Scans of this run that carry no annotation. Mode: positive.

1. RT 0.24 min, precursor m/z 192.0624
top, 50-100%: 128.0197
high, 15-50%: 146.0303
mid, 4-15%: 82.0140 100.0245 110.0090 129.0201 130.0172 151.0356

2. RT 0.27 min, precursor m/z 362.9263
top, 50-100%: 80.9481
high, 15-50%: 82.9451
mid, 4-15%: 64.0163 82.0266 83.0219 96.9221 156.9341 203.0535 216.9557

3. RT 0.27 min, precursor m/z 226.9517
top, 50-100%: 84.9599 115.9545 161.9698 162.9676 163.9652
high, 15-50%: 75.9357 80.9481 112.0508 114.9566 115.9644 116.9520 116.9722 117.9599 132.9674 133.9651 134.9628 143.9974 144.9574 146.0303 162.0076 163.0029 185.9840
mid, 4-15%: 82.0266 93.9461 102.9704 116.9623 117.9800 118.9678 119.9756 132.9575 139.9885 140.9964 142.9917 143.9594 145.9551 184.9862

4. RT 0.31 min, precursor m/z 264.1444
top, 50-100%: 218.9840
high, 15-50%: 219.9849 241.9999
mid, 4-15%: 135.0035 190.9893 200.9739

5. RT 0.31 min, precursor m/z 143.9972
top, 50-100%: 79.0181
high, 15-50%: 70.0130 84.9599 88.0233 121.9666
mid, 4-15%: 56.9654 81.0145 102.9705 122.0196

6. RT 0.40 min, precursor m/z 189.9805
top, 50-100%: 105.9632 121.9666 128.0197
high, 15-50%: 84.9599 123.9649 128.9512 146.0304 146.9618 149.9408 149.9532 167.9637
mid, 4-15%: 59.0497 88.9527 100.0245 103.9558 105.9351 106.9922 109.1015 110.0090 113.9639 123.9458 125.0031 131.9305 139.0188 140.0304 143.9973 144.9826 146.9809 148.9775 149.9613 150.0146 151.0357 158.0030 166.9880 167.9516 168.0249

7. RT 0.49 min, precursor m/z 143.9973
top, 50-100%: 79.0181
high, 15-50%: 70.0129 84.9599 88.0233 121.9665
mid, 4-15%: 56.9653 81.0145 102.9704 122.0196

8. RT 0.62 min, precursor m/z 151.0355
top, 50-100%: 88.0233
high, 15-50%: 79.0182 88.0044 97.0098 97.0287 128.0197
mid, 4-15%: 56.9653 60.0449 87.0042 89.0021 89.0598 100.0140 100.0246 111.0206 113.9641 115.9644 133.9752

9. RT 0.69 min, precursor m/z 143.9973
top, 50-100%: 79.0181
high, 15-50%: 70.0129 84.9599 88.0233 121.9665
mid, 4-15%: 56.9653 81.0145 122.0196

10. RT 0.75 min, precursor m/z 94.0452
top, 50-100%: 71.0295
high, 15-50%: 72.0282 80.0347
mid, 4-15%: 53.0391 67.0546

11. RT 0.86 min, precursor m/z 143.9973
top, 50-100%: 79.0182
high, 15-50%: 70.0130 84.9599 88.0233 121.9666
mid, 4-15%: 56.9654 81.0146 122.0197

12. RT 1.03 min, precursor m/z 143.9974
top, 50-100%: 79.0182
high, 15-50%: 70.0130 88.0234 121.9666
mid, 4-15%: 56.9654 81.0146 84.9600 122.0197

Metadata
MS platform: Q-Exactive
Study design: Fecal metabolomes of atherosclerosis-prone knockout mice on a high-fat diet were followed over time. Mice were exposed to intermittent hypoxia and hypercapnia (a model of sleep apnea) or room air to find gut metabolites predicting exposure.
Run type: blank
Dataset: assorted dataset
Tags: hypoxia atherosclerosis sleep apnea
Repository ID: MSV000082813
